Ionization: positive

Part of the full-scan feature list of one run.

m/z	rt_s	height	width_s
273.951	271	7.8e3	10
168.024	271	5.9e3	82
353.143	271	3.6e3	3
290.944	272	4.3e3	6
239.966	272	9.4e3	25
181.121	272	4.3e3	2
219.896	272	3.5e3	2
786.597	273	4.8e3	7
557.220	274	9.4e3	3
126.989	274	5.5e3	5
104.008	275	4.2e3	8
231.907	276	7.8e3	5
218.974	276	3.9e3	10
287.170	276	7.7e3	3
290.941	276	4.0e3	3
255.945	276	1.3e4	3
229.139	276	3.8e3	5
257.975	277	3.8e3	8
316.246	277	5.6e3	2
273.951	277	3.7e3	8
367.135	277	7.4e3	3
282.907	278	4.0e3	7
126.994	278	5.5e3	4
250.177	279	1.2e4	8
218.151	279	6.7e3	4
219.899	279	3.9e3	3
242.107	279	3.7e3	2
256.954	280	4.1e3	45
301.073	280	6.0e3	37
126.990	280	5.8e3	9
219.896	281	4.1e3	3
239.969	281	8.1e3	2
215.092	281	5.8e3	9
218.151	282	5.9e3	2
282.903	282	3.8e3	3
271.188	282	1.2e4	2
290.945	283	4.2e3	7
247.176	283	4.0e3	3
255.945	283	1.2e4	3
208.943	283	7.5e3	168
223.063	283	4.5e3	2
292.153	284	2.3e4	3
583.248	284	6.0e3	2
292.150	284	2.2e4	3
583.253	284	6.6e3	3
422.100	285	4.1e3	2
236.999	285	8.1e3	13
147.034	285	5.8e3	124
282.903	285	3.8e3	3
156.041	286	1.1e4	316
218.148	286	5.8e3	2
218.974	286	3.8e3	5
261.110	286	3.5e3	3
231.907	286	8.7e3	35
359.287	286	5.2e3	1
255.010	287	3.6e3	1
218.151	288	6.1e3	3
786.599	289	5.2e3	12
349.246	289	4.0e3	3
215.093	290	6.5e3	21
353.153	290	4.6e3	3
282.907	290	4.1e3	9
761.580	290	3.5e3	14
633.255	290	1.0e4	3
290.945	290	4.4e3	26
219.896	290	3.9e3	4
255.945	291	1.3e4	4
309.130	291	1.0e4	3
240.232	291	5.8e3	2
261.107	291	3.6e3	8
365.277	292	8.0e3	3
343.295	292	4.8e3	3
255.157	292	4.2e3	3
290.941	292	3.8e3	3
350.138	293	4.0e3	3
255.010	294	3.8e3	7
171.138	294	3.7e3	3
758.572	294	3.6e3	2
225.911	295	3.6e3	21
185.111	295	7.6e3	3
256.954	296	4.1e3	18
126.989	297	5.8e3	9
257.975	297	3.6e3	7
344.218	298	8.4e3	3
700.126	298	6.9e3	3
684.158	298	5.1e3	4
348.078	298	4.9e3	4
336.570	298	4.3e3	4
614.179	298	1.4e4	3
616.431	298	1.3e4	3
357.083	298	5.6e3	5
288.287	298	8.1e3	2
229.139	298	4.0e3	17
385.305	299	6.5e3	3
149.022	299	3.6e3	2
272.933	299	1.1e4	36
316.052	301	1.4e4	1
318.874	301	1.3e4	1
101.949	301	1.3e4	21
188.916	301	1.2e4	2
316.928	301	8.9e3	1
273.952	301	8.5e3	4
375.211	301	6.4e3	1
77.037	301	6.3e3	2
192.939	301	5.7e3	2
100.110	301	5.4e3	1
158.961	301	1.2e4	131
126.102	301	5.2e3	108
282.903	301	4.7e3	10
241.973	301	3.9e3	2
125.085	301	3.8e3	7
272.257	301	1.0e4	3
254.246	301	6.2e3	3
255.942	302	1.4e4	9
260.235	302	4.6e3	2
126.994	302	6.2e3	9
236.999	303	6.7e3	11
219.899	303	3.9e3	2
200.236	303	1.6e4	2
177.953	303	5.1e3	2
443.229	305	4.6e3	3
255.010	305	3.8e3	12
225.911	306	4.0e3	3
126.990	306	5.7e3	7
167.550	306	4.9e3	48
758.562	306	4.0e3	12
215.158	306	2.1e4	2
491.229	306	1.6e4	2
535.200	306	9.2e3	2
318.105	306	8.2e3	3
177.949	306	4.5e3	2
320.102	306	4.0e3	3
537.203	307	1.0e4	2
535.206	307	9.0e3	2
301.073	307	4.3e3	18
254.249	308	6.9e3	2
214.251	309	1.1e4	3
209.116	309	4.2e3	3
229.139	309	4.1e3	2
251.000	309	3.5e3	3
272.936	310	8.9e3	2
350.986	310	7.3e3	4
348.988	310	6.8e3	4
126.993	310	5.5e3	4
475.242	310	5.0e3	2
327.005	310	4.2e3	4
329.006	310	4.3e3	4
219.899	310	3.9e3	3
177.952	310	5.1e3	48
399.770	310	4.0e3	34
257.975	311	3.8e3	2
282.903	311	4.3e3	9
218.974	311	3.6e3	7
627.529	311	4.4e3	4
290.941	311	4.1e3	3
419.239	312	4.1e3	2
256.954	312	4.3e3	16
288.287	312	3.5e3	2
165.045	312	6.3e3	43
255.945	312	1.3e4	9
228.267	312	6.1e3	4
255.942	313	1.3e4	6
229.142	313	4.4e3	4
344.279	313	4.9e3	2
236.999	314	6.7e3	6
144.981	314	6.3e3	72
282.907	315	4.1e3	4
256.958	315	4.2e3	3
290.941	316	3.8e3	7
238.216	317	6.3e3	2
839.465	317	4.5e3	3
839.663	317	3.6e3	2
290.946	318	3.9e3	3
239.966	318	1.0e4	51
236.999	319	6.5e3	5
627.536	319	4.9e3	11
280.263	319	1.7e4	3
215.092	319	5.9e3	121
174.127	319	9.8e3	3
369.308	319	4.8e3	3
324.234	320	1.2e4	3
504.379	320	5.0e3	3
168.029	321	7.5e3	5
301.131	321	6.6e3	2
218.148	322	5.3e3	2
126.990	322	5.8e3	18
301.073	323	4.0e3	5
255.942	324	1.3e4	4
229.142	324	4.0e3	3
237.002	324	5.2e3	3
282.903	324	4.7e3	11
225.911	324	4.1e3	22
514.313	324	3.8e3	4
437.193	325	2.4e4	3
415.210	325	7.9e3	3
453.167	325	7.9e3	4
231.907	325	7.7e3	16
217.104	325	3.7e3	15
346.197	326	2.0e4	3
236.999	326	5.9e3	6
